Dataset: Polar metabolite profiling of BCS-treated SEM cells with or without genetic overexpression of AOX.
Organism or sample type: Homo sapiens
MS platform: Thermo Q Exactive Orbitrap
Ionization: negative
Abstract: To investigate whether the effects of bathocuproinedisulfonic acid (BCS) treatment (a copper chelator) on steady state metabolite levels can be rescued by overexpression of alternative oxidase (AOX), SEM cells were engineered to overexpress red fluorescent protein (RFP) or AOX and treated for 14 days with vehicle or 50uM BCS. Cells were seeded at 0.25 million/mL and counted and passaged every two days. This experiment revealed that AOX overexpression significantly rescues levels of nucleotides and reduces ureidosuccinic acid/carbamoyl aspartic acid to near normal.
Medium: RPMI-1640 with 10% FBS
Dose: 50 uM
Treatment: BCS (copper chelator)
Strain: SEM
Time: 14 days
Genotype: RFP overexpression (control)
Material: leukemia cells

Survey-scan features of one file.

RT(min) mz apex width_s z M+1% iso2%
9.09 522.087 1.1e6 9 1 14 4
9.11 351.012 2.5e5 26 - - -
9.11 73.029 7.6e5 28 - - -
9.11 256.236 4.8e5 4 - - -
9.11 382.062 3.4e5 4 - - -
9.14 346.056 9.8e5 10 1 32 3
9.14 143.107 8.0e5 7 - - -
9.14 234.992 5.8e5 4 - - -
9.14 354.064 5.1e5 6 - - -
9.14 376.040 4.5e5 4 - - -
9.14 471.069 3.3e5 7 - - -
9.16 544.067 6.9e4 12 - - -
9.16 393.013 8.9e5 21 - - -
9.16 549.057 6.5e5 24 - - -
9.16 376.005 4.8e5 25 - - -
9.18 426.937 2.7e5 9 - - -
9.18 259.986 2.3e5 9 - - -
9.18 260.992 1.5e5 7 - - -
9.18 365.994 7.3e4 7 - - -
9.18 539.025 6.5e4 10 - - -
9.19 152.989 1.3e6 55 - - -
9.19 83.014 1.2e6 35 - - -
9.19 105.019 1.1e6 9 - - -
9.19 362.051 4.1e5 4 - - -
9.21 173.009 1.1e6 6 - - -
9.21 361.047 1.0e6 33 - - -
9.21 293.175 4.0e5 4 - - -
9.24 540.052 3.7e5 6 - - -
9.24 249.149 3.5e5 4 - - -
9.24 350.050 3.0e5 23 - - -
9.26 662.103 2.3e5 12 - - -
9.26 390.079 9.4e4 10 - - -
9.26 532.062 6.8e4 13 - - -
9.26 364.990 1.1e6 3 - - -
9.26 389.013 1.0e6 22 - - -
9.26 533.058 8.0e5 4 - - -
9.26 176.090 7.7e5 7 - - -
9.26 334.076 6.7e5 68 - - -
9.26 175.315 6.4e5 6 - - -
9.26 333.068 4.1e5 4 - - -
9.29 253.002 9.4e5 31 1 4 -
9.29 529.084 3.3e5 15 1 9 -
9.30 394.017 8.8e4 28 - - -
9.30 377.005 6.8e4 25 - - -
9.31 550.060 3.5e5 6 - - -
9.31 233.154 3.1e5 4 - - -
9.33 359.090 8.8e4 12 - - -
9.33 335.078 6.2e4 47 - - -
9.33 131.046 8.3e5 9 - - -
9.33 565.037 4.9e5 22 1 14 -
9.36 175.967 4.1e5 6 - - -
9.38 128.007 3.9e5 10 - - -
9.38 170.009 3.9e5 18 - - -
9.38 587.026 2.3e5 4 - - -
9.38 543.059 2.2e5 12 - - -
9.38 466.988 2.1e5 4 - - -
9.38 339.959 2.0e5 9 - - -
9.38 534.079 1.7e5 6 - - -
9.40 571.054 3.3e5 9 - - -
9.40 345.059 9.5e4 21 - - -
9.41 182.009 1.1e6 9 - - -
9.41 306.985 9.6e5 3 1 28 -
9.41 155.000 4.1e5 7 - - -
9.41 241.217 2.6e5 4 - - -
9.41 300.040 2.1e5 4 - - -
9.41 557.058 1.6e5 9 1 17 -
9.41 551.068 1.6e5 25 - - -
9.41 346.041 1.4e5 4 - - -
9.41 577.034 1.4e5 4 - - -
9.41 532.090 1.4e5 4 - - -
9.41 386.113 1.3e5 27 - - -
9.43 437.020 4.7e5 13 - - -
9.43 254.991 6.1e5 6 1 3 -
9.43 80.965 5.9e5 366 - - -
9.43 386.066 5.3e5 19 - - -
9.43 165.019 4.8e5 514 - - -
9.43 390.035 4.7e5 18 - - -
9.43 573.031 4.6e5 9 1 27 7
9.43 197.006 3.9e5 7 - - -
9.43 284.267 1.9e5 487 - - -
9.43 682.132 1.8e5 11 1 23 -
9.43 377.042 1.8e5 16 - - -
9.43 398.002 1.6e5 6 - - -
9.43 487.200 1.5e5 21 - - -
9.43 330.980 1.3e5 4 - - -
9.43 247.046 1.2e5 8 - - -
9.43 563.986 1.1e5 12 - - -
9.43 324.094 1.1e5 4 - - -
9.43 261.073 1.0e5 4 - - -
9.43 315.012 9.5e4 4 - - -
9.43 295.067 9.4e4 4 - - -
9.46 392.052 6.4e5 16 - - -
9.46 201.021 4.9e5 13 - - -
9.46 278.998 2.5e5 13 - - -
9.46 161.046 2.4e5 9 - - -
9.46 201.981 2.2e5 60 - - -
9.46 88.004 2.2e5 72 - - -
9.46 392.036 1.9e5 6 - - -
9.46 278.060 1.2e5 6 - - -
9.46 407.044 1.0e5 6 - - -
9.46 461.074 1.0e5 17 - - -
9.46 295.885 9.4e4 4 - - -
9.46 436.024 9.1e4 17 - - -
9.46 249.024 9.1e4 4 - - -
9.46 425.038 8.4e4 16 - - -
9.46 381.026 7.3e4 21 - - -
9.46 506.095 7.0e4 4 - - -
9.46 459.905 7.0e4 4 - - -
9.46 297.883 6.7e4 4 - - -
9.48 309.019 4.4e5 10 1 15 -
9.48 128.035 1.2e6 6 - - -
9.48 396.998 4.0e5 10 - - -
9.48 171.103 3.7e5 508 - - -
9.48 361.022 3.5e5 10 - - -
9.48 226.018 2.9e5 15 - - -
9.48 161.009 2.9e5 89 - - -
9.48 143.071 2.6e5 508 - - -
9.48 321.046 2.4e5 12 - - -
9.48 389.034 1.9e5 9 - - -
9.48 154.015 1.8e5 33 - - -
9.48 327.033 1.6e5 9 - - -
9.48 205.160 1.2e5 6 - - -
9.48 489.069 1.1e5 12 - - -
9.48 464.990 1.0e5 12 - - -
9.48 125.024 9.9e4 18 - - -
9.48 273.092 8.0e4 16 - - -
9.48 313.037 7.5e4 4 - - -
9.48 225.149 7.5e4 4 - - -
9.48 243.062 7.4e4 9 - - -
9.48 515.089 7.1e4 10 - - -
9.48 227.129 7.1e4 7 - - -
9.48 343.029 6.9e4 4 - - -
9.48 249.061 6.2e4 4 - - -
9.48 223.046 6.1e4 4 - - -
9.51 190.036 3.7e5 28 - - -
9.51 139.023 2.0e5 84 - - -
9.51 122.025 2.0e5 130 - - -
9.51 336.020 1.7e5 30 - - -
9.51 164.035 1.1e5 7 - - -
9.51 337.012 9.9e4 37 - - -
9.51 173.045 8.9e4 21 - - -
9.51 148.994 8.6e4 12 - - -
9.51 102.028 8.6e4 6 - - -
9.51 220.147 7.9e4 6 - - -
9.51 213.149 7.6e4 28 - - -
9.51 198.060 7.1e4 6 - - -
9.51 275.092 6.4e4 43 - - -
9.51 406.032 6.3e4 6 - - -
9.53 471.025 8.1e4 13 - - -
9.53 353.009 6.7e4 9 - - -
9.53 102.056 6.0e5 4 - - -
9.53 323.062 2.9e5 21 1 14 -
9.53 277.144 1.8e5 46 1 23 -
9.53 98.967 1.3e5 42 - - -
9.53 100.012 1.2e5 18 - - -
9.53 96.009 7.9e4 7 - - -
9.53 370.059 7.8e4 7 - - -
9.53 278.002 6.9e4 7 - - -
9.53 227.165 6.0e4 7 - - -
9.55 408.060 2.1e5 11 - - -
9.56 306.985 1.3e6 3 - - -
9.56 257.981 1.3e6 3 1 14 -
9.56 104.035 6.5e5 10 - - -
9.56 71.014 4.4e5 12 - - -
9.56 570.998 3.8e5 3 - - -
9.56 305.051 3.6e5 20 - - -
9.56 146.039 2.9e5 6 - - -
9.56 535.026 2.6e5 23 - - -
9.56 127.999 2.2e5 10 - - -
9.56 166.054 2.0e5 98 - - -
9.56 137.024 1.9e5 71 - - -
9.56 108.042 1.9e5 12 - - -
9.56 390.048 1.8e5 12 - - -
9.56 374.053 1.7e5 10 - - -
9.56 208.986 1.7e5 18 - - -
9.56 426.937 1.7e5 3 - - -
9.56 157.051 1.6e5 104 - - -
9.56 143.035 1.3e5 16 - - -
9.56 127.076 1.2e5 165 - - -
9.56 123.015 1.1e5 34 - - -
9.56 250.144 1.0e5 4 - - -
9.56 308.981 9.8e4 4 - - -
9.56 407.063 9.7e4 8 - - -
9.56 155.071 9.0e4 6 - - -
9.56 333.077 8.5e4 21 - - -
9.56 365.994 7.2e4 9 - - -
9.56 138.014 7.1e4 7 - - -
9.56 138.016 7.1e4 7 - - -
9.58 453.015 1.0e5 12 - - -
9.58 356.976 6.4e4 9 - - -
9.58 344.060 5.7e5 9 - - -
9.58 74.025 5.3e5 10 - - -
9.58 349.041 2.4e5 16 1 14 -
9.58 136.040 2.3e5 18 - - -
9.58 171.066 2.0e5 165 - - -
9.58 409.008 1.9e5 12 - - -
9.58 185.155 1.8e5 168 - - -
9.58 201.113 1.5e5 45 - - -
9.58 228.996 1.3e5 3 - - -
9.58 130.014 1.2e5 24 - - -
9.58 193.007 1.1e5 27 - - -
9.58 187.061 1.1e5 15 - - -
9.58 372.039 1.0e5 9 - - -
9.58 338.073 1.0e5 6 - - -
9.58 200.025 9.8e4 6 - - -
9.58 344.048 9.1e4 9 - - -
9.58 250.093 8.7e4 8 - - -
9.58 206.030 8.7e4 10 - - -
9.58 412.063 7.6e4 7 - - -
9.58 349.019 7.1e4 6 - - -
9.58 349.059 6.9e4 10 - - -
9.60 315.081 7.0e5 8 1 14 -
9.60 366.068 1.3e5 16 - - -
9.61 102.056 1.3e6 9 - - -
9.61 332.075 6.9e5 49 - - -
9.61 364.991 6.7e5 3 - - -
9.61 168.028 5.9e5 12 - - -
9.61 277.056 5.7e5 29 - - -
9.61 570.997 5.6e5 3 - - -
9.61 175.085 5.2e5 7 - - -
9.61 129.056 3.6e5 179 - - -
9.61 390.080 3.1e5 9 1 13 -
9.61 138.986 2.3e5 9 - - -
9.61 426.937 2.3e5 3 - - -
9.61 353.054 2.0e5 12 1 8 -
9.61 339.057 1.9e5 12 - - -
9.61 392.064 1.8e5 12 - - -
9.61 319.048 1.6e5 10 - - -
9.61 387.067 1.4e5 7 - - -
9.61 331.046 1.3e5 9 - - -
9.61 232.082 1.2e5 7 - - -
9.61 276.072 9.9e4 11 - - -
9.61 409.098 9.1e4 10 - - -
9.61 100.040 8.7e4 10 - - -
9.61 202.003 8.6e4 7 - - -
9.61 275.013 8.4e4 13 - - -
9.61 291.160 8.2e4 29 - - -
9.61 135.971 8.0e4 9 - - -
9.61 330.064 7.8e4 4 - - -
9.61 337.062 7.1e4 6 - - -
9.63 407.027 1.2e5 15 - - -
9.63 265.020 7.9e4 16 - - -
9.63 294.083 6.3e4 12 - - -
9.63 96.970 7.7e5 10 - - -
9.63 347.043 1.6e5 14 - - -
9.63 99.045 9.5e4 16 - - -
9.63 536.029 9.4e4 16 - - -
9.63 380.047 9.1e4 9 - - -
9.63 215.052 8.9e4 7 - - -
9.63 133.087 8.1e4 12 - - -
9.63 159.030 7.9e4 18 - - -
9.63 399.078 7.8e4 6 - - -
9.63 389.053 7.4e4 9 - - -
9.63 337.041 6.5e4 22 - - -
9.65 425.003 6.2e4 10 - - -
9.66 121.029 9.8e5 70 - - -
9.66 115.040 3.5e5 24 - - -
9.66 157.087 3.1e5 511 - - -
9.66 110.025 2.0e5 523 - - -
9.66 146.037 1.4e5 6 - - -
9.66 173.082 1.1e5 168 - - -
9.66 159.102 1.1e5 18 - - -
9.66 116.035 1.1e5 31 - - -
9.66 228.205 6.9e4 13 - - -
9.66 213.113 6.2e4 6 - - -
9.68 89.024 1.3e6 45 - - -
9.68 143.108 9.1e5 55 - - -
9.68 329.112 3.8e5 6 - - -
9.68 98.025 1.9e5 150 - - -
9.68 114.019 1.4e5 22 - - -
9.68 127.040 1.0e5 27 - - -
9.68 111.045 8.3e4 19 - - -
9.68 186.953 8.3e4 12 - - -
9.68 351.093 7.8e4 7 - - -
9.68 125.061 7.4e4 12 - - -
9.68 173.118 6.9e4 16 - - -
9.68 97.029 6.7e4 9 - - -
9.68 146.018 6.5e4 12 - - -
9.68 341.073 6.0e4 4 - - -
9.71 130.051 3.2e5 12 - - -
9.71 197.996 1.6e5 13 - - -
9.71 320.062 1.4e5 16 - - -
9.71 261.073 8.1e4 13 - - -
9.71 177.040 8.0e4 12 - - -
9.71 113.036 7.0e4 12 - - -
9.71 551.120 5.9e4 4 - - -
9.73 350.073 1.1e5 9 - - -
9.73 337.093 1.9e5 10 1 6 -
9.73 131.082 1.2e5 9 - - -
9.73 358.091 1.1e5 10 - - -
9.73 88.040 1.0e5 15 - - -
9.73 568.129 9.4e4 7 - - -
9.73 117.056 7.8e4 15 - - -
9.73 156.030 7.5e4 7 - - -
9.73 174.959 7.3e4 6 - - -
9.73 232.946 7.2e4 3 - - -
9.73 175.051 6.9e4 7 - - -
9.73 122.033 5.9e4 13 - - -
9.75 534.122 3.9e5 9 1 21 3
9.76 168.043 7.9e5 12 - - -
9.76 78.959 7.4e5 12 - - -
9.76 122.985 4.6e5 13 - - -
9.76 280.035 2.9e5 9 - - -
9.76 152.012 2.4e5 13 - - -
9.76 218.035 1.7e5 9 - - -
9.76 95.962 1.6e5 10 - - -
9.76 228.064 1.6e5 12 - - -
9.76 175.088 1.3e5 6 - - -
9.76 167.035 8.4e4 13 - - -
9.76 226.048 8.0e4 10 - - -
9.76 113.061 8.0e4 86 - - -
9.76 123.993 6.5e4 7 - - -
9.76 100.986 6.5e4 9 - - -
9.76 548.190 6.1e4 6 - - -
9.78 435.078 6.9e5 15 - - -
9.78 132.030 1.2e6 9 - - -
9.78 364.991 7.0e5 3 1 21 6
9.78 570.998 4.7e5 4 - - -
9.78 138.986 4.4e5 6 - - -
9.78 134.047 3.3e5 13 - - -
9.78 242.080 2.5e5 12 - - -
9.78 175.036 2.5e5 10 - - -
9.78 426.937 2.2e5 3 - - -
9.78 260.992 1.9e5 4 - - -
9.78 550.116 1.6e5 12 - - -
9.78 350.975 1.6e5 4 - - -
9.78 229.958 1.2e5 18 - - -
9.78 185.969 1.1e5 24 - - -
9.78 578.032 1.1e5 3 - - -
9.78 174.088 9.8e4 9 - - -
9.78 166.014 9.1e4 19 - - -
9.78 129.030 8.3e4 27 - - -
9.78 197.913 7.3e4 9 - - -
9.78 205.035 6.8e4 6 - - -
9.78 427.125 6.0e4 7 - - -
9.78 297.883 6.0e4 10 - - -
9.80 303.044 5.9e4 15 - - -
9.81 74.991 1.8e5 55 - - -
9.81 197.977 1.7e5 15 - - -
9.81 436.081 1.6e5 13 - - -
9.81 374.086 1.5e5 15 - - -
9.81 869.192 1.0e5 6 - - -
9.81 343.091 6.5e4 9 - - -
9.81 141.056 6.4e4 10 - - -
9.81 312.085 5.9e4 12 - - -
9.83 93.034 2.4e5 93 - - -
9.83 184.038 8.9e4 9 - - -
9.83 135.045 8.5e4 15 - - -
9.83 145.087 7.3e4 21 - - -
9.85 686.125 6.8e5 9 1 31 13
9.85 689.129 9.6e4 10 1 21 -
9.85 300.049 1.5e5 10 - - -
9.85 158.127 1.5e5 49 - - -
9.85 237.124 1.3e5 77 - - -
9.85 198.060 9.1e4 6 - - -
9.85 334.125 8.7e4 9 - - -
9.85 99.045 7.9e4 21 - - -
9.85 112.999 7.1e4 15 - - -
9.85 223.134 6.9e4 7 - - -
9.87 354.072 2.2e5 10 - - -
9.87 525.036 2.2e5 11 - - -
9.88 155.993 7.5e5 15 - - -
9.88 251.024 3.3e5 9 2 21 -
9.88 96.009 1.1e5 31 - - -
9.88 191.010 9.8e4 7 - - -
9.88 155.071 9.0e4 12 - - -
9.88 459.065 8.7e4 10 - - -
9.88 242.176 7.5e4 24 - - -
9.88 86.025 7.1e4 15 - - -
9.88 345.058 7.0e4 16 - - -
9.88 225.150 6.4e4 9 - - -
9.88 155.108 6.4e4 18 - - -
9.90 307.065 1.2e6 10 1 6 5
9.90 676.075 3.5e5 9 1 48 57
9.90 175.018 3.2e5 10 - - -
9.90 197.979 2.7e5 12 - - -
9.90 392.051 2.6e5 12 - - -
9.90 175.033 2.3e5 18 - - -
9.90 197.978 2.2e5 19 - - -
9.90 136.040 2.2e5 348 - - -
9.90 473.080 1.9e5 12 1 34 -
9.90 197.057 1.7e5 7 - - -
9.90 858.141 1.7e5 10 - - -
9.90 174.964 1.3e5 9 - - -
9.90 192.988 1.3e5 10 - - -
9.90 226.083 1.2e5 6 - - -
9.90 258.984 1.0e5 3 - - -
9.90 260.071 8.6e4 9 - - -
9.90 177.004 8.1e4 30 - - -
9.90 567.982 7.8e4 4 - - -
9.90 90.971 7.6e4 7 - - -
9.90 530.104 7.5e4 7 - - -
9.90 406.008 7.0e4 3 - - -
9.90 389.031 6.6e4 12 - - -
9.90 135.971 6.6e4 16 - - -
9.90 236.037 6.5e4 9 - - -
9.90 286.050 6.2e4 12 - - -
9.92 503.116 1.1e5 10 - - -
9.93 675.073 1.2e6 9 - - -
9.93 306.985 6.5e5 4 - - -
